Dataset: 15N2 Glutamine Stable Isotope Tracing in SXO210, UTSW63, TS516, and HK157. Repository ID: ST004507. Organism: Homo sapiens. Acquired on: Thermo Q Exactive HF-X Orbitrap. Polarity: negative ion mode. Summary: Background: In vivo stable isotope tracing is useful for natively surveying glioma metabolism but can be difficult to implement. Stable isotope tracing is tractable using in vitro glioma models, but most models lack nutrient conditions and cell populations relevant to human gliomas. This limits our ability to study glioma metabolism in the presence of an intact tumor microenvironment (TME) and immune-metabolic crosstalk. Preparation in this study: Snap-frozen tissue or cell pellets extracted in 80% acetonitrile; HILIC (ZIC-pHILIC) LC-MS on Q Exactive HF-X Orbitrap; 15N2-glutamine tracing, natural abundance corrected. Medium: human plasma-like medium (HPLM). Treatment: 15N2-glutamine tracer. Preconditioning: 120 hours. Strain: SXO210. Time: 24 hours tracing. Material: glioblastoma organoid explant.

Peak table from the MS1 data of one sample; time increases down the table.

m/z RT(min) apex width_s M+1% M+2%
155.038 8.86 8.9e4 29 - -
94.038 8.86 8.1e4 13 - -
217.989 8.87 4.1e5 13 - -
99.009 8.87 2.5e5 6 - -
144.975 8.87 1.9e5 83 - -
304.018 8.87 1.3e5 13 - -
118.993 8.87 1.3e5 7 - -
158.989 8.87 1.1e5 48 - -
277.033 8.87 1.0e5 9 - -
113.290 8.87 8.4e4 10 - -
297.107 8.89 5.9e5 9 - -
222.015 8.89 5.7e5 11 - -
360.011 8.89 4.8e5 10 - -
225.215 8.89 4.6e5 47 - -
179.014 8.89 3.2e5 27 - -
171.103 8.89 2.7e5 275 - -
121.037 8.89 2.3e5 18 - -
237.989 8.89 2.1e5 9 - -
341.974 8.89 1.7e5 10 - -
157.051 8.89 1.3e5 34 - -
119.032 8.89 1.1e5 43 - -
171.139 8.89 1.0e5 26 - -
134.047 8.89 8.7e4 31 - -
257.115 8.91 8.5e5 8 16 -
320.075 8.91 4.4e5 7 - -
225.062 8.91 4.0e5 8 - -
359.120 8.91 3.6e5 9 - -
313.081 8.91 2.1e5 9 - -
165.578 8.91 1.8e5 18 - -
258.039 8.91 1.7e5 6 - -
284.029 8.91 1.3e5 9 - -
139.981 8.91 1.1e5 9 - -
326.000 8.91 1.1e5 9 - -
85.030 8.91 9.9e4 24 - -
366.109 8.93 8.5e5 7 - -
165.026 8.93 6.7e5 23 - -
282.034 8.93 6.5e5 10 - -
165.036 8.93 5.5e5 15 - -
165.010 8.93 4.1e5 13 - -
125.900 8.93 3.0e5 54 - -
